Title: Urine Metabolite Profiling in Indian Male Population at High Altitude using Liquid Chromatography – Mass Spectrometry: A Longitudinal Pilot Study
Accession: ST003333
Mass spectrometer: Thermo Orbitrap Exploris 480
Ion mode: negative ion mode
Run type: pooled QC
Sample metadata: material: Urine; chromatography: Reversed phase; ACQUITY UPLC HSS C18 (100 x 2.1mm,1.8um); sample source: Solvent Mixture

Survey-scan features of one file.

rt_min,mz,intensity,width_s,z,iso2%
6.42,123.0813,6.3e6,4,-,-
6.42,393.1751,5.6e6,7,-,-
6.42,469.2172,4.5e6,8,-,-
6.42,430.1888,3.9e6,4,-,-
6.42,331.1209,3.3e6,5,-,-
6.42,275.1489,3.2e6,5,-,-
6.42,421.2063,2.4e6,12,-,-
6.42,306.1369,1.9e6,6,-,-
6.42,449.1647,1.9e6,6,-,-
6.43,755.2953,1.5e7,3,-,-
6.43,459.1491,1.5e7,9,-,-
6.43,465.1959,1.4e7,8,-,-
6.43,259.1177,8.0e6,5,-,-
6.43,443.1543,6.5e6,7,1,-
6.43,164.0347,5.6e6,5,-,-
6.43,330.1005,4.9e6,10,-,-
6.43,368.0794,4.5e6,4,-,-
6.43,741.3165,3.8e6,4,-,-
6.43,419.1080,3.5e6,6,-,-
6.43,809.3418,3.0e6,5,-,-
6.43,739.3001,2.9e6,4,-,-
6.43,807.3624,2.9e6,6,-,-
6.43,735.2694,2.8e6,7,-,-
6.43,261.0363,2.7e6,4,-,-
6.43,763.3000,2.5e6,5,-,-
6.43,315.1187,2.5e6,7,-,-
6.43,615.2092,2.2e6,23,-,-
6.43,823.3573,2.1e6,5,-,-
6.45,445.1699,1.6e7,9,1,-
6.45,415.0324,1.6e7,6,1,-
6.45,563.1419,1.2e7,4,-,-
6.45,401.1800,8.8e6,16,-,-
6.45,281.1384,6.2e6,5,-,-
6.45,386.1264,5.9e6,5,-,-
6.45,342.1544,5.3e6,5,-,-
6.45,389.1262,5.0e6,8,1,-
6.45,257.1021,4.6e6,7,-,-
6.45,360.1108,4.0e6,4,-,-
6.45,377.1434,3.8e6,6,-,-
6.45,561.1262,3.3e6,5,-,-
6.45,242.1106,2.6e6,12,-,-
6.45,803.3311,2.2e6,7,-,-
6.45,139.0761,2.1e6,10,-,-
6.47,585.1263,1.3e7,6,1,-
6.47,615.1366,1.2e7,6,1,-
6.47,255.1229,1.0e7,6,-,-
6.47,427.1594,9.3e6,13,1,-
6.47,273.1333,8.9e6,5,-,-
6.47,355.1020,7.0e6,5,-,-
6.47,394.0950,4.2e6,6,-,-
6.47,381.1174,4.2e6,23,-,-
6.47,303.0897,3.6e6,5,-,-
6.47,320.1162,2.7e6,15,-,-
6.47,311.0761,2.7e6,6,-,-
6.47,344.1159,2.5e6,11,-,-
6.47,819.3261,2.2e6,18,-,-
6.47,815.2945,2.2e6,7,-,-
6.48,349.1490,1.1e7,5,1,-
6.48,361.0585,9.2e6,6,-,-
6.48,248.0918,9.1e6,4,-,-
6.48,343.1384,9.0e6,7,-,-
6.48,262.1108,8.7e6,5,-,-
6.48,549.1673,6.6e6,4,1,-
6.48,390.1577,6.0e6,6,-,-
6.48,405.1210,5.8e6,6,-,-
6.48,391.1958,3.0e6,26,-,-
6.48,439.1050,3.0e6,5,-,-
6.48,588.2464,2.7e6,4,-,-
6.48,401.1073,2.5e6,7,-,-
6.48,627.1730,2.4e6,6,-,-
6.48,351.1070,2.4e6,12,-,-
6.48,378.1577,2.3e6,10,-,-
6.48,306.9941,2.1e6,5,-,-
6.48,563.2689,1.9e6,18,-,-
6.50,236.0919,1.6e7,5,1,-
6.50,287.1490,1.6e7,10,1,-
6.50,472.2356,1.2e7,4,-,-
6.50,332.1162,9.2e6,5,-,-
6.50,405.0481,8.7e6,6,1,-
6.50,257.0479,8.3e6,8,-,-
6.50,457.1699,8.3e6,10,1,-
6.50,491.1920,6.6e6,6,1,-
6.50,279.0534,5.8e6,5,-,-
6.50,251.0122,5.0e6,4,-,-
6.50,372.1472,3.7e6,7,-,-
6.50,301.1282,1.9e6,17,-,-
6.52,195.0655,1.7e7,5,-,-
6.52,329.1231,1.5e7,6,1,-
6.52,346.1315,6.1e6,5,-,-
6.52,474.2513,5.9e6,4,-,-
6.52,394.1525,5.7e6,6,-,-
6.52,334.1319,5.4e6,5,-,-
6.52,309.1004,4.8e6,5,-,-
6.52,291.1074,4.6e6,6,-,-
6.52,127.0761,4.3e6,6,-,-
6.52,384.1108,3.6e6,6,-,-
6.52,253.1435,2.0e6,16,-,-
6.52,801.3160,1.9e6,9,-,-
6.54,347.1697,1.7e7,11,1,-
6.54,229.0167,1.6e7,5,1,-
